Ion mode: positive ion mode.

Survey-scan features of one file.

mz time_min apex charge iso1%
365.123 8.48 9.4e4 - -
277.089 8.48 8.9e4 - -
306.081 8.48 7.8e4 - -
309.109 8.48 7.0e4 - -
192.041 8.48 6.2e4 - -
100.039 8.48 5.5e4 - -
342.059 8.50 3.9e5 - -
322.106 8.50 3.8e5 - -
320.078 8.50 3.8e5 - -
366.120 8.50 3.3e5 - -
293.097 8.50 2.7e5 - -
202.035 8.50 2.6e5 - -
312.037 8.50 2.3e5 - -
276.195 8.50 2.2e5 - -
308.090 8.50 2.2e5 - -
401.214 8.50 2.1e5 - -
464.082 8.50 1.9e5 - -
213.094 8.50 1.6e5 - -
180.050 8.50 1.6e5 - -
129.102 8.50 1.6e5 - -
341.011 8.50 1.5e5 - -
301.052 8.50 1.4e5 - -
250.051 8.50 1.4e5 - -
395.047 8.50 1.4e5 - -
316.064 8.50 1.3e5 - -
358.033 8.50 1.2e5 - -
342.119 8.50 1.2e5 - -
331.077 8.50 1.1e5 - -
146.980 8.50 1.1e5 - -
244.190 8.50 1.0e5 - -
341.063 8.50 1.0e5 - -
203.053 8.50 8.9e4 - -
218.066 8.50 8.3e4 - -
195.038 8.50 7.9e4 - -
85.028 8.50 7.5e4 - -
339.103 8.50 7.5e4 - -
239.139 8.53 4.8e5 1 18
307.082 8.53 4.8e5 - -
290.055 8.53 4.7e5 - -
177.043 8.53 3.7e5 - -
